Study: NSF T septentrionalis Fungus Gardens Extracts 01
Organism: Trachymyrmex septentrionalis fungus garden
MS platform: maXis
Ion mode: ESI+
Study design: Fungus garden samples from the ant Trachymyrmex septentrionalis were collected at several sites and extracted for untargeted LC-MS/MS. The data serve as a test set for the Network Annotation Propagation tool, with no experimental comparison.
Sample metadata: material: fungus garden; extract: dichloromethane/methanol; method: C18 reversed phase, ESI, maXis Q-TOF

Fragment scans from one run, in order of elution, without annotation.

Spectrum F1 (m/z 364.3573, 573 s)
166.986	10
199.966	100
200.971	9
226.210	4
247.244	9
282.276	23
283.280	9
284.296	32
309.221	8
364.356	38

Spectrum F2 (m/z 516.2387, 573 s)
209.131	19
237.128	100
265.198	13
279.174	21
293.192	49
349.252	43
412.179	40
513.409	19
514.528	23
516.237	17

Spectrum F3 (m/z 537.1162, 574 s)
314.067	24
315.070	6
370.129	100
371.132	23
372.131	8

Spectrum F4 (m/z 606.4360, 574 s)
216.142	8
276.160	29
277.163	12
304.156	34
322.165	100
323.170	24
434.291	20
435.294	8
604.504	9
606.438	20

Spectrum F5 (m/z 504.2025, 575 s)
175.110	21
191.141	44
251.048	100
314.068	24
330.096	19
355.177	18
356.112	17
377.184	20
448.140	26
504.204	50

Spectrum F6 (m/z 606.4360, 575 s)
217.124	7
276.160	39
304.155	30
305.157	7
322.165	100
323.168	14
388.283	11
434.290	26
494.310	8
546.409	11

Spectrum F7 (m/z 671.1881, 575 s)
191.143	4
330.099	8
356.116	5
504.202	100
505.206	28
506.203	11

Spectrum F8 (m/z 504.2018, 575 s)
175.115	16
191.142	22
244.216	12
251.046	100
252.051	12
447.303	11
471.396	12
501.387	18
502.429	16
504.203	13

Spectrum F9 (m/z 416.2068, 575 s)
167.996	31
169.995	7
189.162	10
193.095	8
208.095	8
332.296	8
354.374	10
399.206	8
414.371	22
416.208	100

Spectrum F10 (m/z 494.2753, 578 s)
167.994	100
168.995	10
169.991	18
173.142	6
179.105	9
328.289	7
393.336	5
476.263	55
477.264	17
492.457	10

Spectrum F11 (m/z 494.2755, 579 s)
167.994	100
169.001	9
169.988	14
179.108	16
193.195	9
255.212	10
454.216	9
476.262	47
491.423	10
492.453	10

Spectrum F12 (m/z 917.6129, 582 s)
415.174	84
471.236	100
472.244	32
527.301	88
528.302	26
563.225	28
564.230	16
581.239	41
619.288	20
675.345	17
